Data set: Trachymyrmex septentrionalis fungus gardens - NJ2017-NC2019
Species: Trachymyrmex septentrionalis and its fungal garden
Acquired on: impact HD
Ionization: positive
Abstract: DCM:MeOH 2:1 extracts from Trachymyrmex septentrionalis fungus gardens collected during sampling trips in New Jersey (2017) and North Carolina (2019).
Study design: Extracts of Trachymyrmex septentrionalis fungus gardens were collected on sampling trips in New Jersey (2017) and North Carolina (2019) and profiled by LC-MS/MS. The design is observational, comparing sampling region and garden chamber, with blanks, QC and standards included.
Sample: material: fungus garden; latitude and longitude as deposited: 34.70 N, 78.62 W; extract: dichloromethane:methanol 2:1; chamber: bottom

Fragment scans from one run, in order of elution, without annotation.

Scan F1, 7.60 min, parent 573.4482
Mass;Intensity
573.4482;100
317.2000;57
571.4299;20
318.2020;12
570.5704;4
473.3598;4
411.3596;3
331.2098;3
556.4548;3
570.4811;3
428.3865;3
571.2537;3
137.0353;3
571.3184;3
178.0778;2
367.3199;2

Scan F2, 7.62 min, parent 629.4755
Mass;Intensity
629.4754;100
317.1989;18
373.2274;11
318.1980;7
627.5068;5
319.2136;5
313.2653;3
626.5020;2
299.0479;2
355.0640;2
375.2413;2
374.2340;2
109.0726;1
349.2281;1
311.2452;1
321.2299;1
350.2262;1
225.0273;1
320.2103;1
356.0584;1
371.0901;1
151.0882;1
297.0727;1
478.4205;1
193.0648;1
435.3178;1
159.0968;1
257.2351;1
424.3692;1
411.3641;1
119.0607;1
317.1623;1
133.0745;1
343.1797;1
347.2123;1
347.2425;1

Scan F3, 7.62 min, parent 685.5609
Mass;Intensity
685.5604;100
683.4963;3
664.6273;2
634.5793;1
280.2523;1
682.4984;1
683.5975;1
433.3026;1
411.3508;1
517.3748;1
298.2643;1
249.0934;1
133.0614;1
109.0746;1
377.3104;1
262.2387;1
121.0752;1
277.2104;1
397.3681;1
647.4742;1
683.3677;1
327.1961;1
278.2351;1
95.0577;1
119.0596;1
485.3907;1
666.4927;1
279.2223;1
333.2339;1
123.0152;1
124.0616;1
145.0750;1
237.0934;1
130.0602;1
450.3688;1
295.1384;1

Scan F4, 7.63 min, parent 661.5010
Mass;Intensity
661.5018;100
659.4837;18
235.1154;17
349.2258;14
221.0988;13
333.2309;6
405.2570;6
277.1281;6
347.2097;6
249.1311;6
191.0853;6
179.0490;5
658.5360;5
222.1038;4
249.0959;3
237.0969;3
406.2574;3
491.3710;3
235.0774;3
177.1006;3
495.2604;3
327.1863;3
507.3714;3
225.0591;3
149.0711;2
89.0309;2
133.0623;2
124.0591;2
395.1788;2
348.2177;2
194.1089;2
279.1374;2
508.3774;2
489.3520;2
209.0984;2
405.2183;2

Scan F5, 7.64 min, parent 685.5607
Mass;Intensity
685.5607;100
683.4866;4
664.6232;3
634.5839;2
682.4712;2
280.2520;2
665.6290;1
682.5240;1
121.0729;1
683.6334;1
347.2129;1
411.3577;1
450.3660;1
261.2111;1
646.6125;1
124.0596;1
217.1738;1
153.0681;1
243.1980;1
313.2631;1
165.0692;1
665.4871;1
137.0716;1
225.0928;1
666.6414;1
635.5803;1
331.2129;1
262.2386;1
505.3715;1
293.1334;1
376.2804;1
83.0560;1
233.2109;1

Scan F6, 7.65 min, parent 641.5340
Mass;Intensity
641.5343;100
639.4795;2
313.2667;1
412.3568;1
639.3369;1
638.4916;1
467.3711;1
411.3575;1
469.3501;1
291.1404;1
317.1931;1
385.2186;1
163.0448;1
332.1817;1
83.0542;1
606.4801;1
468.3612;1
638.4481;1

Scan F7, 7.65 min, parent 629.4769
Mass;Intensity
629.4747;100
627.4971;22
317.1975;20
319.2145;8
318.1991;7
373.2283;7
109.0741;4
221.0991;4
350.2218;3
375.2439;3
374.2285;3
626.4444;3
626.4857;3
299.0465;2
359.0208;2
627.2861;2
329.1966;2
179.0886;2
320.2213;2
223.0448;2
501.3950;2
290.2027;2
355.0571;2
163.0901;2
333.1918;2
163.0512;2
284.9923;2
499.4119;2
225.0255;2
145.0777;2
105.0518;2
341.3098;2
614.5181;2
131.0593;2
172.1143;2
317.1609;2

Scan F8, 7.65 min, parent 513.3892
Mass;Intensity
513.3890;100
481.3603;51
482.3672;26
283.2523;24
256.2488;22
208.1886;20
180.1554;19
510.4258;13
511.4227;6
181.1577;5
135.0936;5
209.1891;5
166.0695;5
196.1858;5
149.1096;4
483.3749;4
198.1685;4
107.0558;4
111.0905;3
275.2610;3
510.4971;3
284.2551;3
511.3069;3
209.0946;3
471.3648;3
443.3476;3
83.0531;3
168.1510;3
169.0817;3
227.1635;3
121.0742;3
228.2131;3
274.2599;3
165.0297;2

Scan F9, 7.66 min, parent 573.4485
Mass;Intensity
573.4486;100
317.1979;35
571.4609;15
318.1967;9
319.2159;7
571.5646;5
556.4319;5
570.5795;5
570.4584;5
571.3920;4
159.0946;4
177.0318;4
556.4910;4
105.0415;4
137.0726;3
513.3807;3
173.0751;3
300.1880;3

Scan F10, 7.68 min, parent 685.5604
Mass;Intensity
685.5596;100
683.5009;6
664.6288;6
682.4749;5
634.5793;5
683.4404;4
280.2514;4
646.6100;3
95.0549;3
411.3515;3
433.2970;2
278.2365;2
300.2740;2
282.2601;2
147.0941;2
264.2319;2
683.6322;2
472.3686;2
341.3026;2
135.0941;2
647.6145;2
105.0424;2
237.0937;2
195.0787;2
377.2255;2
177.1040;2
149.0720;2
374.2291;2
119.0574;2
261.2076;2
263.2462;2
317.1969;2
349.2339;2

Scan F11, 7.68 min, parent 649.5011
Mass;Intensity
519.3644;100
647.4706;45
520.3636;37
646.4919;26
225.0930;14
634.5782;14
521.3682;10
193.1023;7
395.2539;7
307.2180;7
123.0919;6
111.0522;6
261.2067;6
631.4910;6
632.5078;6
313.2743;6
113.0684;5
133.0778;5
209.0992;5
223.1133;5
314.2610;5
83.0546;5
95.0202;5
221.0999;5
293.1581;5
324.2425;5
165.0662;5
468.3644;5
469.3552;5
105.0397;4
260.2218;4
322.2298;4
407.2706;4
112.0592;4
251.1112;4
236.1143;4

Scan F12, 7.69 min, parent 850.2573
Mass;Intensity
355.0611;100
299.0521;32
356.0618;31
371.0922;30
359.0223;25
357.0575;25
429.0838;25
847.6293;16
430.0866;12
846.6095;11
284.9981;11
373.0869;11
372.0971;11
360.0238;10
223.0436;10
281.0403;9
848.6318;9
431.0794;9
297.0727;9
300.0537;8
341.0121;8
266.9921;8
445.1150;7
225.0268;7
446.1101;6
358.0544;6
167.0350;6
415.0363;5
361.0226;5
342.0108;5
374.0788;5
301.0516;5
447.1097;4
267.9925;4
646.4773;4
416.0298;4

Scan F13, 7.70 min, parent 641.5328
Mass;Intensity
641.5330;100
639.4901;2
109.0734;1
638.4283;1
333.1980;1
497.2706;1
638.5500;1
93.0388;1
331.1805;1
385.2185;1
467.3724;1
473.3379;1
105.0420;1
427.3529;1
134.0645;1
639.3440;1
411.3587;1

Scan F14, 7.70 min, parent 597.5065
Mass;Intensity
597.5054;100
594.4831;2
595.4791;2
312.3117;2
311.2860;1
319.2092;1
595.3939;1
339.1820;1
176.0711;1
67.0200;1
594.2768;1
314.2665;1
341.1957;1
393.3390;1
595.3274;1
580.5222;1
595.2852;1
383.3557;1
429.3160;1
137.0724;1
580.4735;1
179.0861;1
313.2664;1
180.0902;1

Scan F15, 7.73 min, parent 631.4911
Mass;Intensity
631.4910;100
629.3729;30
319.2131;10
629.4741;6
629.5089;6
313.2632;4
352.2392;3
320.2166;3
321.2304;3
377.2623;3
375.2426;3
628.4921;2
350.2208;1
207.0812;1
575.5042;1
347.2123;1
349.2292;1
95.0568;1
109.0721;1
355.0663;1
376.2502;1
290.1996;1
318.1926;1
235.1157;1
263.1475;1
628.5895;1
195.1192;1
194.1000;1
611.4901;1
283.1571;1
629.2977;1
208.1156;1
334.2263;1
178.1031;1
245.2081;1
614.5202;1

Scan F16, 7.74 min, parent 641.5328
Mass;Intensity
641.5327;100
639.5110;3
639.4590;2
638.4813;2
639.4152;1
576.4896;1
273.1673;1
638.5889;1
149.0740;1
175.0683;1
275.1503;1
638.4426;1
350.2311;1

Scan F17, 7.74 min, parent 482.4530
Mass;Intensity
86.0657;100
132.0773;92
228.2132;12
133.0797;11
256.2481;10
87.0678;10
283.2502;10
482.4559;8
479.4357;7
255.2183;6
95.0557;6
81.0384;5
480.5099;5
109.0731;5
237.0880;4
209.0679;4
163.1243;4
284.2550;4
461.4106;4
480.4678;4
137.1093;4

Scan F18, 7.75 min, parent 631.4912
Mass;Intensity
631.4916;100
629.3724;25
319.2132;12
375.2420;4
313.2628;4
321.2280;3
629.4731;3
320.2179;3
377.2586;2
376.2474;1
352.2408;1
628.5210;1
337.2685;1
109.0747;1
322.2313;1
349.2249;1
355.0601;1
575.4965;1
350.2272;1
614.5151;1
318.1909;1
314.2687;1
335.2410;1
123.0909;1
351.2338;1
235.1129;1
223.0482;1

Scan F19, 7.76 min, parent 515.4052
Mass;Intensity
515.4044;100
483.3776;52
484.3793;18
283.2511;4
513.4261;4
485.3835;4
256.2527;4
512.5012;3
513.5035;2
481.3653;1
284.2831;1

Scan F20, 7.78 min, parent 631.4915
Mass;Intensity
631.4916;100
629.3729;27
319.2137;14
375.2440;6
313.2635;4
320.2172;3
321.2283;3
377.2569;2
629.4882;2
376.2489;1
352.2373;1
628.5325;1
322.2334;1
349.2295;1
337.2643;1
314.2652;1
628.5009;1
355.0569;1

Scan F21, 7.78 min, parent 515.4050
Mass;Intensity
515.4041;100
483.3777;58
484.3825;21
513.4191;5
485.3835;4
283.2512;3
256.2513;3
512.5001;2

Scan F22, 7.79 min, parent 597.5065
Mass;Intensity
597.5052;100
594.4854;10
595.4938;8
312.3149;2
429.3177;1
411.3507;1
594.5867;1
595.4063;1
311.2810;1
594.2978;1
595.2651;1
595.3205;1
319.2123;1
412.3543;1
292.2205;1
313.3229;1
163.0500;1

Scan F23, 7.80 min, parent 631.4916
Mass;Intensity
631.4913;100
319.2140;21
629.3737;18
375.2433;8
313.2634;5
320.2183;4
376.2464;2
377.2554;2
352.2393;2
629.5074;2
321.2303;2
530.3741;2
474.3081;1
586.4404;1
628.5227;1
322.2334;1
314.2666;1
225.0293;1

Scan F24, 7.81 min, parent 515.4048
Mass;Intensity
515.4050;100
483.3768;57
484.3823;23
513.4193;4
256.2484;3
283.2513;3
485.3857;3
513.5046;2
512.5018;2

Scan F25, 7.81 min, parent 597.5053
Mass;Intensity
597.5059;100
594.4877;30
595.4899;18
411.3517;2
595.3061;1
312.3150;1
594.2782;1
595.3804;1
576.4778;1
311.2804;1
339.3256;1
340.3425;1
594.3504;1
577.4824;1
107.0610;1
285.1357;1
393.3428;1
283.2516;1
97.0700;1
314.2694;1
458.3639;1
123.0128;1
408.3502;1
551.4420;1
309.1669;1
119.0581;1
594.6847;1

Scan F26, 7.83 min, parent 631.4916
Mass;Intensity
631.4910;100
319.2145;19
629.3726;14
375.2436;8
320.2169;5
313.2635;4
474.3095;2
376.2455;2
530.3709;2
629.4772;2
586.4379;1
321.2264;1
377.2524;1
428.3631;1
352.2373;1
314.2682;1
628.5224;1
318.1998;1
587.4435;1
475.3116;1
612.4954;1
290.1953;1
322.2333;1
600.5035;1
418.2497;1
356.0631;1
531.3710;1

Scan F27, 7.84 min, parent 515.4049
Mass;Intensity
515.4038;100
483.3775;59
484.3818;16
283.2509;8
513.4244;6
256.2509;5
512.5038;3
485.3810;3
513.5084;2
512.4512;2
123.0907;1
513.2570;1
501.3831;1
284.2514;1
444.3787;1

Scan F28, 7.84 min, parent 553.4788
Mass;Intensity
553.4783;100
550.6281;11
551.6267;4
515.4032;3
264.2543;2
282.2664;2
551.3130;2
300.2794;1
385.2855;1
551.4542;1
283.2499;1
311.2824;1
265.2567;1
538.5229;1
551.3974;1
483.3734;1
551.3557;1
214.0725;1
135.0932;1
195.1034;1
296.3208;1
550.4240;1
149.1115;1
252.2542;1
123.0912;1
534.5796;1
256.2493;1
550.4731;1
133.0618;1
551.2668;1
132.0443;1
312.2764;1
536.4516;1
440.3832;1

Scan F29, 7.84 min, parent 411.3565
Mass;Intensity
411.3553;100
161.0751;14
135.0925;14
109.0747;9
149.1097;8
175.0906;8
163.1277;8
159.0948;7
177.1452;7
163.0912;6
275.2592;6
145.0788;6
81.0388;6
93.0390;5
95.0562;5
409.2131;5
147.0951;5
107.0583;4
177.1095;4
176.0948;4
97.0718;4
157.0801;4
368.3816;4
409.1789;4
119.0591;4
161.1132;4
105.0416;4
173.1147;4
191.1583;3
69.0377;3
85.0704;3
171.0974;3
125.1062;3
253.1796;3
189.1097;3
97.0390;3

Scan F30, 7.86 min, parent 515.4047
Mass;Intensity
515.4038;100
483.3766;62
484.3821;19
256.2502;5
513.4226;4
283.2484;4
485.3842;4
512.5021;4
513.5010;2
123.0913;2
257.2500;2
501.3885;2
228.2175;1

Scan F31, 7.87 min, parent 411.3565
Mass;Intensity
411.3550;100
157.0794;15
149.1109;14
275.2594;13
163.1275;13
149.0751;12
175.0926;11
161.0748;10
121.0746;10
177.1426;9
109.0740;9
163.0889;8
83.0548;8
111.0899;7
123.0936;7
95.0581;7
119.0567;7
135.0915;7
191.1595;7
97.0732;7
409.2170;6
145.0777;6
109.0374;6
179.0465;6
131.0599;6
147.0577;6
107.0564;5
161.1110;5
123.0548;5
133.0785;5
85.0715;5
93.0386;5
143.0608;4
368.3830;4
159.0963;4
409.4490;4

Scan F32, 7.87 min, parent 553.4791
Mass;Intensity
553.4789;100
550.6268;12
551.6332;5
515.4037;4
550.3595;2
551.3539;2
483.3806;1
385.2844;1
282.2661;1
551.4458;1
311.2870;1
268.2909;1
538.5124;1
355.0621;1
550.4456;1
109.0732;1
284.2558;1
123.0907;1
285.0009;1
133.0763;1
314.3289;1
484.3837;1
195.0813;1
516.4094;1
516.4592;1
550.4936;1
297.3246;1
137.1001;1

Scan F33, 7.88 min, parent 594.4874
Mass;Intensity
594.4880;100
592.6768;3
591.4916;3
576.4791;3
591.4516;2
592.4904;2
312.3153;2
385.2867;1
307.1404;1
591.3092;1
411.3550;1
285.1309;1
154.0997;1
95.0550;1
109.0742;1
340.3459;1
482.3986;1
533.2605;1
149.1108;1
283.2484;1
591.3509;1
251.2261;1
107.0578;1
592.5708;1
311.2768;1
592.3936;1
335.2366;1
127.0523;1
189.1454;1
163.1288;1
422.3807;1
319.2108;1

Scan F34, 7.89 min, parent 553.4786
Mass;Intensity
553.4791;100
550.6266;12
551.6298;7
550.3525;2
385.2899;2
551.3666;2
515.4039;2
551.4909;1
311.2851;1
551.2782;1
551.3186;1
551.4416;1
286.2956;1
550.4379;1
105.0417;1
440.3815;1
380.4154;1
483.3756;1
137.0318;1
298.3378;1
124.9935;1

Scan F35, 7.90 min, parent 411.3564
Mass;Intensity
411.3554;100
161.0746;15
81.0384;13
409.2110;12
187.1289;11
275.2600;10
163.1250;10
109.0758;9
121.0742;9
135.0944;8
237.0958;7
137.1107;7
409.3568;7
189.1082;7
83.0551;6
69.0365;6
163.0872;5
107.0216;5
175.0886;5
189.1463;5
277.1293;5
147.0903;5
161.1115;5
179.0865;5
123.0560;4
201.1064;4
111.0873;4
159.0968;4
231.1996;4
93.0391;4
183.1006;4

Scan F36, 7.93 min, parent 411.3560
Mass;Intensity
411.3552;100
95.0568;12
107.0578;9
161.0737;9
149.1092;9
157.0792;8
135.0917;8
409.2115;8
175.0911;8
275.2610;8
81.0383;8
163.1249;7
352.3855;6
105.0433;6
123.0899;6
133.0745;6
121.0735;6
177.1405;6
119.0634;5
237.0909;5
97.0361;5
79.0226;4
340.3443;4
175.1270;4
137.1096;4
223.0769;4
93.0407;4
191.1666;4
123.0160;4
109.0361;4
183.0985;4
185.1121;3
147.0932;3
276.2679;3
107.0199;3
271.2277;3

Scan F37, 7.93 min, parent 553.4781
Mass;Intensity
553.4796;100
550.6239;32
551.6295;17
551.4410;5
551.3562;4
538.5123;4
550.3650;4
551.3920;3
551.2775;3
483.3674;2
296.3225;2
550.5233;2
268.2872;2
551.3192;2
532.5036;2
267.1066;2
266.2761;2
283.2465;2
191.0516;2
550.4186;2
95.0561;2

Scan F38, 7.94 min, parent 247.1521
Mass;Intensity
124.0612;100
148.0644;23
107.0324;11
165.0922;8
83.0292;4
189.0953;3
125.0642;3

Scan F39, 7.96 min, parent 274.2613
Mass;Intensity
274.2612;100
254.2336;21
88.0453;13
256.2485;9
106.0581;9
230.2326;8
100.0483;6
70.0329;5
257.2510;5
212.2210;4

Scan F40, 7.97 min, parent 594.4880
Mass;Intensity
594.4869;100
592.6713;7
592.4601;5
592.5002;4
591.4538;4
576.4819;3
591.5052;3
311.2903;3
341.2594;3
312.3187;3
172.1135;2
577.4786;2
310.2979;2
440.3864;2
109.0754;2
340.3457;1
592.3398;1
351.1930;1
591.3968;1
283.2497;1
450.3785;1
107.0584;1
464.3837;1
147.0954;1
548.4904;1
133.0614;1
135.0444;1
89.0287;1
